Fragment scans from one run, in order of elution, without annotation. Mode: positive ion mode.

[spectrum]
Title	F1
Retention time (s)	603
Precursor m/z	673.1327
99.0822  2
117.0933  3
123.0429  5
137.0590  2
157.1251  3
175.1348  3
181.0848  2
195.1017  2
197.0816  2
209.0815  2
237.1145  2
255.1251  3
329.1609  3
389.2560  4
405.2522  2
417.2701  3
446.2910  2
447.3024  3
475.3122  3
504.3324  2
505.3426  3
533.3530  2
563.3828  3
621.4310  3
637.4262  2
671.4447  3
671.5722  3
673.1307  100

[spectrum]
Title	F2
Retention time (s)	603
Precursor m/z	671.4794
87.0457  39
99.0813  37
115.0776  47
117.0929  78
123.0431  89
137.0589  36
157.1248  48
175.1356  48
181.0865  57
195.1025  47
197.0824  40
209.0821  44
211.0963  36
233.1783  43
237.1132  50
255.1236  36
313.2031  46
329.1614  74
389.2568  43
405.2525  45
409.2742  54
438.2899  43
447.2994  100
475.3147  45
505.3418  70
563.3848  66
621.4298  52
637.4250  46

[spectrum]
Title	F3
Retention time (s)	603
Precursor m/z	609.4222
117.0931  3
123.0441  6
123.0814  2
137.0593  4
181.0856  3
193.0888  2
195.1026  3
197.0810  3
209.0816  3
237.1134  5
251.1307  2
255.1248  3
307.1550  2
313.2034  2
329.1618  3
331.2147  2
341.1591  2
351.2271  2
389.2578  5
409.2700  4
438.2930  3
438.8031  2
447.3020  5
467.3180  2
505.3487  4
563.3851  5
607.3243  2
609.4218  100

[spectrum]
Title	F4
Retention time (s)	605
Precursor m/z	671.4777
115.0773  43
117.0917  84
123.0432  89
133.0892  51
137.0597  49
175.1347  44
181.0860  49
186.1264  54
193.0860  57
195.0995  57
237.1126  64
253.1078  44
255.1258  58
295.1562  41
311.1508  51
329.1632  70
341.1593  45
367.1779  46
369.1958  45
389.2565  47
405.2503  56
447.2986  100
475.3123  55
504.3339  45
505.3387  48
563.3854  76
621.4280  54
668.1241  53

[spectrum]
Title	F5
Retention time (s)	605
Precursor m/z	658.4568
99.0821  2
117.0919  4
123.0424  5
137.0598  3
175.1357  3
181.0865  2
193.0869  2
195.1020  3
197.0806  3
255.1231  2
313.1682  2
329.1608  5
341.1621  2
387.2036  2
389.2564  2
395.2543  2
447.3006  3
453.2999  3
505.3445  3
563.3851  2
621.4283  3
655.4490  6
655.5684  3
655.7009  7
655.9501  5
656.1995  4
656.4485  2
658.4532  100

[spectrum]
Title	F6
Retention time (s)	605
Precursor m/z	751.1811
99.0808  3
115.0767  2
117.0928  4
123.0431  3
133.0871  2
157.1244  3
175.1357  4
181.0860  2
197.0813  3
233.1777  2
255.1233  2
329.1584  2
349.1917  1
385.1917  1
389.2421  2
403.1971  1
433.2861  2
438.2924  2
447.2944  2
476.3013  2
505.3340  2
534.3441  2
563.3821  2
592.3902  2
621.4263  2
679.4694  3
737.5098  2
751.1788  100

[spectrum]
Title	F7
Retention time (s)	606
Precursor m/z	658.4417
115.0746  2
117.0896  2
123.0404  3
137.0566  4
181.0816  4
195.0979  2
197.0761  3
237.1080  2
253.1026  2
255.1196  2
267.1180  2
313.1599  3
329.1556  4
389.2483  3
424.2727  2
447.2871  3
453.2867  2
477.3005  2
505.3304  2
563.3740  3
651.4197  2
655.4355  6
655.5591  3
655.6889  5
655.9369  4
656.1890  2
656.4360  2
658.4396  100

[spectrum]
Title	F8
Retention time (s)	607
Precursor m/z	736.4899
99.0800  3
115.0743  3
117.0895  3
123.0405  4
133.0841  2
137.0555  2
157.1209  2
175.1307  3
177.1107  2
181.0804  1
197.0771  2
233.1725  2
237.1078  1
255.1182  2
329.1545  1
389.2477  1
403.1931  2
425.2565  2
433.2760  2
447.2895  2
454.2808  2
483.2997  2
505.3291  2
541.3455  1
563.3704  1
621.4169  2
711.4442  1
736.4879  100

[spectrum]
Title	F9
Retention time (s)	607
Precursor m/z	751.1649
99.0797  3
115.0752  2
117.0901  3
123.0404  2
133.0841  2
137.0563  2
157.1201  2
175.1310  3
197.0761  2
233.1727  2
255.1196  2
349.1837  2
360.2090  1
389.2404  3
407.2234  2
409.2600  2
418.2519  2
447.2845  4
476.2924  3
505.3225  4
534.3317  3
563.3616  4
621.4085  3
650.4104  2
679.4537  4
697.4275  2
737.4938  3
751.1641  100

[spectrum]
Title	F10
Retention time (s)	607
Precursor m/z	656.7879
117.0899  87
123.0406  100
137.0565  63
175.1329  62
181.0825  60
193.0810  43
197.0772  72
209.0778  41
211.0914  52
255.1169  52
267.1200  41
295.1504  47
329.1573  71
351.2161  46
389.2494  54
419.2602  40
447.2915  96
453.2886  45
467.3060  45
477.2995  40
482.3089  45
496.3239  43
505.3288  68
511.3290  41
535.3446  46
563.3680  50
621.4130  77
651.4271  46

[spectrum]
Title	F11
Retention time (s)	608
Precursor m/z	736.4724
87.0416  2
99.0777  3
117.0875  4
123.0381  3
133.0820  2
137.0544  1
157.1176  2
175.1272  3
177.1061  2
195.0956  2
197.0721  2
209.0720  2
233.1678  3
255.1131  2
367.2080  2
389.2386  3
409.2523  2
425.2453  3
438.2712  2
447.2789  3
454.2677  2
505.3177  2
541.3304  2
563.3568  2
621.3981  2
679.4390  2
711.4278  2
736.4714  100

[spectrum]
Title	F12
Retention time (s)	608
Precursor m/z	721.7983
115.0719  2
117.0867  4
123.0384  3
137.0528  2
157.1169  3
175.1280  3
181.0778  2
186.1180  2
197.0722  2
209.0715  2
233.1667  2
255.1141  2
329.1456  2
351.2134  2
389.2401  2
409.2516  2
432.2549  2
447.2780  2
468.2848  2
496.3122  2
505.3198  2
563.3583  2
679.4396  2
718.9442  2
719.1963  2
719.3450  2
719.4498  3
721.7961  100

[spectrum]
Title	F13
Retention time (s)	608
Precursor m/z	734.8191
99.0772  47
115.0710  34
117.0875  100
123.0380  59
133.0817  42
175.1276  73
181.0780  43
197.0724  40
233.1674  53
255.1135  38
329.1472  49
363.1859  37
389.2398  44
396.2293  41
409.2575  33
425.2513  53
447.2785  62
454.2701  37
483.2876  50
505.3181  41
512.3099  33
541.3287  32
563.3604  32
621.3968  45
679.4413  48
731.1277  69
731.4625  73
731.7953  61

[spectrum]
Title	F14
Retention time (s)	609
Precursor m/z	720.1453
99.0775  47
115.0722  33
117.0870  100
123.0382  45
133.0815  37
137.0524  63
175.1295  63
181.0789  35
197.0712  48
209.0734  32
233.1678  38
255.1119  51
377.2061  31
389.2377  44
403.1798  30
403.2334  43
409.2537  35
433.2638  36
447.2794  57
461.2767  41
490.2958  42
496.3109  31
505.3182  42
563.3578  41
679.4398  40
716.4528  62
716.7853  69
717.1198  48

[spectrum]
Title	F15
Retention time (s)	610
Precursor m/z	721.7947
99.0767  2
117.0870  5
123.0371  2
133.0809  2
157.1165  2
175.1268  3
181.0767  2
209.0725  2
233.1658  2
255.1109  2
380.2275  2
389.2378  3
403.2358  2
409.2548  2
432.2555  2
433.2601  2
438.2749  2
447.2769  3
461.2754  3
467.2874  2
490.2901  2
505.3158  3
519.3132  2
563.3570  2
607.3751  2
621.3999  2
679.4394  2
721.7927  100

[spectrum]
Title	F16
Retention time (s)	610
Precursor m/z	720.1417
99.0769  35
115.0709  33
117.0867  80
123.0370  42
133.0811  34
157.1156  38
175.1272  74
181.0767  39
197.0718  45
233.1674  39
329.1453  35
389.2373  59
403.2361  45
409.2500  39
432.2554  39
432.7549  35
438.2699  36
447.2771  66
490.2963  34
505.3174  55
548.3345  41
563.3561  39
621.3961  54
679.4325  42
716.4510  67
716.7805  100
717.1189  61
717.4537  34

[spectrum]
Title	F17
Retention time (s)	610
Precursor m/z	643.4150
117.0870  4
123.0369  8
123.0753  3
137.0528  5
181.0769  3
195.0914  3
197.0720  4
209.0711  3
211.0865  3
237.1018  4
251.1153  2
255.1114  5
267.1116  3
325.1522  3
329.1479  5
341.1475  3
375.2275  3
402.2441  3
409.2523  3
447.2751  4
460.2824  3
491.3010  2
505.3195  3
563.3546  4
607.3781  3
621.4022  3
641.4863  2
643.4125  100

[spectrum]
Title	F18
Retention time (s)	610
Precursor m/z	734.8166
99.0774  39
117.0870  100
123.0372  70
133.0809  43
137.0529  41
157.1160  44
175.1276  56
181.0770  49
197.0720  39
255.1130  48
329.1429  41
363.1901  38
389.2410  56
425.2480  58
438.2697  46
447.2790  58
454.2670  48
483.2815  39
496.3118  39
505.3183  65
512.3100  38
541.3237  44
563.3585  60
621.4024  49
679.4398  64
731.1261  66
731.4558  76
731.7909  65

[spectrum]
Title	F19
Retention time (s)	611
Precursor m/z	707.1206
99.0770  3
117.0873  4
123.0369  4
137.0523  2
157.1167  3
175.1266  4
181.0785  2
197.0732  2
233.1671  2
255.1128  2
329.1445  2
380.2309  2
381.2236  2
389.2395  3
409.2526  2
410.2441  2
439.2635  3
447.2768  3
468.2827  2
468.7856  2
497.3015  2
505.3180  2
563.3599  2
621.4001  3
679.4406  2
703.4491  4
703.6971  4
707.1188  100

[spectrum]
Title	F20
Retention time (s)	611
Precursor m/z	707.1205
99.0770  3
117.0876  4
123.0373  3
157.1153  2
175.1280  4
181.0768  2
197.0720  2
233.1662  2
329.1460  2
381.2251  2
389.2394  2
391.2163  2
403.1803  2
409.2513  2
410.2465  2
438.2723  2
439.2655  2
447.2791  3
449.2577  2
497.2998  2
505.3188  3
563.3566  3
621.3937  2
623.3793  2
679.4351  2
681.4239  2
703.4484  3
707.1186  100

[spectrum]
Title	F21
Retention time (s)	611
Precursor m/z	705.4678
117.0871  34
123.0380  22
137.0534  18
157.1170  17
175.1264  33
195.0916  18
255.1110  21
329.1463  30
380.2348  17
389.2364  22
391.2209  19
409.2522  17
439.2611  20
447.2778  30
468.2854  22
505.3145  28
563.3536  25
621.3941  17
679.4356  24
681.4222  20
701.7737  26
702.1051  23
702.4437  21
702.9486  75
703.1977  100
703.4485  88
703.6944  40
703.9440  17

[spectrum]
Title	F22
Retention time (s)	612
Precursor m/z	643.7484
117.0865  5
123.0368  7
137.0528  6
175.1275  3
181.0793  4
193.0754  4
197.0715  5
209.0719  5
237.0999  3
255.1103  3
267.1102  2
271.1075  3
295.1414  3
311.1383  2
325.1487  2
329.1453  7
341.1475  4
375.2227  3
389.2358  5
402.2491  3
409.2500  3
431.2636  3
433.2634  3
447.2778  3
563.3612  4
607.3806  3
621.3939  3
643.7464  100

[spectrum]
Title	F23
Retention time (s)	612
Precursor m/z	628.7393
117.0870  4
123.0368  6
137.0526  2
175.1261  3
181.0764  4
186.1179  2
195.0927  3
197.0714  3
209.0697  3
237.1024  3
255.1120  4
313.1872  2
325.1501  2
329.1451  4
351.2136  3
380.2318  3
389.2369  5
409.2537  4
438.2722  4
447.2769  7
467.2960  3
496.3120  2
505.3173  4
525.3317  3
563.3572  4
621.3976  6
622.3969  2
628.7376  100

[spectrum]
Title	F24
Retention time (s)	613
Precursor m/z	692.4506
115.0729  3
117.0872  4
123.0385  4
137.0530  2
175.1275  3
181.0785  2
195.0948  2
197.0723  2
209.0725  2
233.1672  2
255.1145  2
329.1486  2
380.2355  2
389.2415  3
417.2523  2
438.2712  2
446.2725  2
447.2823  3
463.2763  2
475.2937  2
491.3078  2
505.3212  3
533.3310  2
563.3621  2
579.3544  2
621.4017  3
679.4457  3
692.4476  100

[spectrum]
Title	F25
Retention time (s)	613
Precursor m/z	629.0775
117.0879  5
123.0372  3
137.0536  2
175.1288  2
181.0769  3
193.0779  2
197.0732  2
209.0735  2
237.1027  2
255.1141  2
313.1892  2
325.1548  2
329.1483  3
380.2346  3
389.2421  5
409.2559  3
409.7586  2
438.2796  3
438.7769  2
447.2821  5
467.2970  2
496.3168  2
505.3223  4
563.3632  3
621.4013  5
622.4005  2
627.5175  5
629.0756  100

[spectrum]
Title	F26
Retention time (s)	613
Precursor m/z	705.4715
115.0721  30
117.0869  43
123.0381  31
157.1179  28
175.1273  36
197.0733  25
329.1478  40
389.2381  39
410.2445  31
439.2668  26
447.2799  46
467.2957  28
468.2857  36
497.3044  28
505.3220  31
563.3590  26
621.4019  36
671.3658  28
679.4421  36
681.4186  27
701.7767  26
702.1163  39
702.4478  28
702.9523  84
703.2042  100
703.4521  97
703.7033  52
703.9532  27

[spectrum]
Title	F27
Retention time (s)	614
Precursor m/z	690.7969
99.0778  49
117.0884  100
123.0388  65
137.0538  43
157.1174  49
175.1282  84
197.0724  43
233.1680  50
255.1126  46
329.1483  67
387.1909  45
388.2329  58
389.2379  89
405.2333  48
409.2544  44
417.2504  49
433.2684  42
438.2777  74
446.2730  62
447.2816  89
463.2741  56
475.2946  54
504.3136  41
505.3231  80
521.3168  41
563.3616  73
621.4006  70
679.4445  66

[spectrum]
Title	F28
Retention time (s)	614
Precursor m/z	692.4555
87.0427  2
115.0735  2
117.0887  3
123.0403  2
133.0835  2
157.1186  2
175.1293  2
255.1162  2
329.1526  3
359.2159  2
380.2377  2
389.2433  3
405.2395  2
409.2612  2
417.2573  3
438.2800  2
446.2789  3
447.2868  3
463.2810  2
467.3011  2
475.2982  2
504.3177  2
505.3257  2
533.3381  2
563.3654  3
621.4135  2
679.4521  3
692.4550  100

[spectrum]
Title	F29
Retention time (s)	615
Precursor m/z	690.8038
115.0726  44
117.0881  100
123.0399  61
157.1194  41
175.1308  64
197.0746  54
233.1704  40
255.1149  44
329.1507  85
380.2411  47
385.1776  40
388.2355  40
389.2424  63
405.2408  42
409.2564  41
417.2578  67
438.2818  64
446.2747  64
447.2878  71
463.2769  38
467.2996  55
475.2964  53
505.3250  69
563.3643  53
621.4080  77
637.4041  47
679.4509  70
687.4429  41

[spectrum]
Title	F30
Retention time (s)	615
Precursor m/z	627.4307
117.0885  43
123.0394  65
137.0560  37
175.1301  26
181.0800  37
193.0805  27
195.0967  31
197.0745  31
209.0747  36
223.0894  29
237.1048  32
311.1396  28
325.1572  30
329.1525  59
351.2167  27
380.2379  54
389.2438  59
409.2609  58
438.2821  52
447.2860  93
467.3004  46
496.3202  41
496.8226  28
505.3244  100
563.3689  55
621.4113  65
624.0222  54
625.2953  32

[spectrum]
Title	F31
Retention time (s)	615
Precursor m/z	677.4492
117.0892  5
123.0393  4
137.0549  4
175.1300  6
181.0807  3
197.0753  5
233.1707  4
255.1158  3
329.1517  3
380.2406  3
389.2466  3
395.2442  3
419.2538  3
424.2639  3
438.2796  3
447.2845  6
453.2826  2
482.3083  3
505.3237  3
511.3219  3
535.3361  3
563.3696  3
651.4166  3
674.9280  5
675.1799  7
675.4271  6
675.6762  3
677.4454  100

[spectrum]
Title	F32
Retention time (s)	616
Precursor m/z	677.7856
99.0800  2
117.0891  4
123.0405  2
137.0556  2
175.1308  3
181.0811  2
233.1709  2
329.1525  3
380.2406  3
389.2476  4
409.2606  2
419.2562  2
424.2679  2
438.2820  2
447.2872  4
453.2879  3
477.2999  2
482.3076  2
496.3206  2
505.3258  3
535.3356  2
563.3721  3
593.3764  2
651.4171  2
674.9310  3
675.1802  4
675.4314  4
677.7833  100

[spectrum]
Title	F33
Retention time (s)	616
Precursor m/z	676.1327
99.0784  51
115.0734  52
117.0891  100
123.0396  66
175.1312  72
181.0823  57
193.0804  50
197.0747  54
233.1738  59
255.1167  51
329.1537  98
361.2165  64
366.2276  59
371.2385  49
380.2425  56
389.2490  90
409.2619  48
419.2584  61
424.2625  84
438.2795  60
447.2872  87
453.2882  77
477.2953  58
482.3089  52
505.3291  64
535.3405  60
563.3724  61
621.4100  76

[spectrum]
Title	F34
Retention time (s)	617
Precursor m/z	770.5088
99.0793  3
115.0733  3
117.0899  3
123.0398  2
133.0846  2
137.0567  1
157.1208  2
175.1307  4
181.0806  1
195.0998  2
197.0767  2
209.0776  1
211.0912  1
233.1738  1
237.1065  1
389.2340  1
407.2243  1
425.2561  1
438.2817  2
447.2762  2
476.2892  2
496.3191  1
505.3203  3
563.3656  3
621.4039  2
679.4532  2
737.4874  2
770.5070  100

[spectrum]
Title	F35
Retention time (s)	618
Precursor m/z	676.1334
99.0792  47
115.0741  52
117.0895  100
123.0414  58
137.0558  55
157.1178  50
175.1307  98
181.0817  65
197.0770  55
209.0756  44
255.1189  62
329.1530  94
389.2477  97
409.2604  48
419.2572  79
424.2666  76
438.2835  76
447.2874  81
453.2864  82
477.2985  64
482.3096  75
505.3305  68
535.3421  51
540.3514  45
563.3722  67
593.3755  69
621.4073  65
651.4185  61

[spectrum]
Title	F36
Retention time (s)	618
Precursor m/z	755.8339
99.0784  2
115.0742  2
117.0892  4
123.0403  3
133.0841  2
137.0555  2
157.1208  1
175.1307  2
179.0666  1
181.0820  1
193.0818  1
195.0957  1
197.0755  2
369.1844  1
389.2473  2
446.2823  1
447.2872  2
483.3004  1
490.3056  1
505.3279  2
512.3181  1
541.3425  1
563.3705  1
621.4138  2
679.4474  2
711.4484  1
737.4867  2
755.8326  100

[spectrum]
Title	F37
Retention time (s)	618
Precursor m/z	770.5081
87.0425  2
99.0796  2
115.0740  2
117.0899  4
123.0392  2
133.0829  2
137.0553  2
157.1189  2
175.1306  3
195.1028  2
197.0756  2
209.0749  2
255.1154  2
389.2434  2
438.2876  2
447.2823  3
476.2900  2
505.3237  3
534.3311  2
534.8340  2
563.3604  3
592.3700  2
621.4026  3
639.3863  2
650.4158  2
679.4498  3
737.4917  3
770.5078  100

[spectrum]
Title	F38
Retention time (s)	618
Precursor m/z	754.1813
99.0795  36
115.0739  35
117.0889  53
123.0406  29
133.0843  21
137.0568  30
157.1202  35
175.1308  45
181.0811  31
195.0975  24
197.0763  25
409.2632  25
447.2887  47
454.2762  36
505.3293  33
512.3165  29
563.3737  30
621.4112  22
679.4533  26
711.4449  21
737.4904  34
750.4908  100
750.7405  65
750.8231  61
750.9926  82
751.1552  40
751.2416  36
751.4908  48

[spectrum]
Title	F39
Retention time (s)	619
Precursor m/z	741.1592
99.0791  2
115.0746  2
117.0895  4
123.0397  2
137.0548  1
151.0820  1
157.1199  2
175.1316  3
181.0817  2
193.0821  1
197.0762  1
233.1712  2
237.1059  1
329.1556  1
417.2589  1
424.2690  2
433.2762  2
439.2747  2
447.2896  2
461.2859  2
490.3056  1
505.3297  2
519.3260  1
621.4108  2
679.4545  2
737.4883  2
739.4788  3
741.1571  100

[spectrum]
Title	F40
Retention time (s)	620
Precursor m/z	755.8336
99.0797  2
117.0906  4
123.0400  3
133.0839  1
137.0557  2
157.1189  2
175.1320  3
181.0801  2
186.1223  2
197.0760  3
209.0767  2
271.1143  1
389.2465  2
409.2631  2
425.2575  2
438.2853  2
447.2887  3
454.2787  2
483.2980  2
505.3293  3
512.3213  2
541.3401  1
563.3695  2
621.4098  2
679.4532  2
711.4418  2
737.4920  3
755.8325  100

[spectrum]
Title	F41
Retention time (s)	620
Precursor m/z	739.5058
117.0901  72
123.0402  46
133.0843  48
137.0546  41
151.0834  36
157.1208  49
175.1308  64
181.0817  38
195.0985  36
197.0767  36
233.1716  40
389.2450  41
403.2442  44
432.2643  34
435.2533  36
447.2859  49
453.2850  41
461.2851  40
490.3069  44
505.3333  35
519.3261  40
563.3691  35
621.4163  45
679.4553  39
735.8121  100
736.1495  94
736.4813  87
737.4944  47

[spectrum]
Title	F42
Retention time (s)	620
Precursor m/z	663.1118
117.0903  2
123.0396  3
137.0558  2
175.1307  2
195.0969  3
197.0767  2
255.1180  2
329.1527  2
380.2423  2
389.2487  3
402.2548  3
409.2615  2
431.2748  2
433.2772  2
438.2816  2
438.7888  2
447.2874  3
460.2965  2
467.3047  2
489.3142  3
496.3246  2
505.3296  2
518.3412  2
549.3515  2
563.3726  3
607.4005  2
621.4139  2
663.1090  100

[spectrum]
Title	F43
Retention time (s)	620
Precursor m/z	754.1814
115.0747  34
117.0897  100
123.0408  41
157.1208  53
175.1309  55
363.1965  41
389.2462  39
409.2620  41
425.2569  41
438.2838  43
447.2883  51
454.2801  36
483.2989  49
505.3267  50
512.3195  44
541.3413  45
563.3709  38
570.3602  41
621.4104  41
679.4532  54
737.4913  35
750.4909  84
750.7446  62
750.8224  74
751.0009  97
751.1592  59
751.2471  57
751.4926  48

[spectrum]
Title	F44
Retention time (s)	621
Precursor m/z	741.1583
87.0431  1
99.0792  2
117.0906  3
123.0407  2
133.0845  2
175.1310  2
233.1738  2
237.1063  1
255.1192  2
374.2234  1
389.2440  2
403.2450  2
432.2673  2
447.2889  2
461.2849  2
490.3072  1
490.8069  1
505.3341  2
519.3261  2
548.3511  2
563.3688  2
577.3680  2
606.3919  1
621.4087  2
679.4520  2
737.4953  2
739.4854  3
741.1583  100

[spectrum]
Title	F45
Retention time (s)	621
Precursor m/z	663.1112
117.0902  3
123.0400  3
137.0542  2
175.1306  2
181.0813  2
197.0757  2
255.1164  2
271.1113  2
329.1548  3
373.2314  2
380.2410  2
389.2486  2
402.2551  2
409.2620  3
431.2749  4
433.2733  3
438.2846  3
438.7871  2
447.2864  3
460.2968  2
467.3066  2
489.3185  2
505.3289  3
563.3748  3
607.3945  3
621.4180  3
661.3353  2
663.1092  100

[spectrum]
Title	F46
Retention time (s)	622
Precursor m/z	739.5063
99.0799  52
117.0891  100
123.0408  47
133.0843  34
157.1209  37
175.1297  41
186.1220  40
380.2399  41
389.2490  47
409.2624  46
432.2662  49
447.2908  73
461.2874  51
461.7899  33
490.3081  53
505.3283  38
519.3235  37
548.3530  54
549.3495  34
563.3679  46
577.3691  34
621.4152  54
679.4551  47
725.4652  40
735.8140  75
736.1495  88
736.4813  57
737.4967  61

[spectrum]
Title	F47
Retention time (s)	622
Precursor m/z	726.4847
99.0791  1
117.0894  3
123.0408  2
137.0556  2
157.1203  2
175.1311  3
181.0827  2
195.0973  1
197.0755  2
209.0763  1
233.1725  2
237.1087  2
255.1178  2
329.1569  2
388.2392  2
391.2270  2
395.2484  1
410.2554  2
417.2612  2
447.2867  3
453.2887  1
497.3159  2
505.3281  2
526.3336  2
563.3709  2
679.4531  1
722.9628  1
726.4828  100

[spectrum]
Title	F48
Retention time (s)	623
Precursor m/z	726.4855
99.0791  2
117.0902  3
123.0403  3
133.0843  1
157.1205  2
175.1318  2
233.1725  1
237.1083  1
255.1194  1
380.2372  1
389.2482  2
409.2613  2
410.2545  2
438.2820  2
439.2767  3
447.2905  2
449.2693  1
467.3030  1
468.3008  1
475.3008  1
505.3287  2
526.3374  2
526.8362  1
555.3585  1
563.3732  2
621.4149  2
679.4545  2
726.4836  100

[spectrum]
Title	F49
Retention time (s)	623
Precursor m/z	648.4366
117.0895  4
123.0400  2
137.0562  2
175.1315  3
186.1210  2
195.0972  1
197.0768  3
255.1191  2
313.1973  2
329.1544  3
331.2072  1
341.1543  2
351.2227  2
380.2430  3
389.2485  5
409.2621  4
409.7627  2
438.2849  3
438.7868  2
447.2886  6
467.3052  4
496.3242  2
505.3296  4
525.3470  2
563.3698  4
621.4152  3
622.4196  2
648.4348  100

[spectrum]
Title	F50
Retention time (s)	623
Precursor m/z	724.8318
99.0805  57
115.0740  45
117.0892  88
123.0401  66
157.1198  59
175.1311  67
197.0767  63
233.1718  52
329.1539  44
389.2476  69
409.2646  65
410.2527  100
438.2873  64
439.2783  57
446.2827  45
447.2879  68
449.2679  49
467.3052  56
468.2932  67
497.3123  62
563.3697  72
565.3518  48
621.4135  60
679.4523  65
721.1418  87
721.4717  91
721.8089  59
722.4631  44

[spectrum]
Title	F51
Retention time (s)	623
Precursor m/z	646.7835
117.0900  50
123.0400  45
137.0550  39
175.1312  42
197.0760  45
237.1073  27
255.1192  40
313.1945  32
329.1539  63
331.2089  33
341.1541  29
351.2183  31
380.2447  33
389.2462  100
409.2641  57
409.7659  49
438.2835  83
438.7870  38
447.2880  100
467.3047  57
467.8067  27
496.3253  31
496.8258  29
505.3311  85
525.3500  30
563.3715  60
621.4141  84
622.4144  28

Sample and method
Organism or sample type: Mus musculus
Acquired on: maXis
Preparation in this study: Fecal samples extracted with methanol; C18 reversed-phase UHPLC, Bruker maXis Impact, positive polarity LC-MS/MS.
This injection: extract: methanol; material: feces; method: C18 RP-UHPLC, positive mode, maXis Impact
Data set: SEED Mouse Fecal
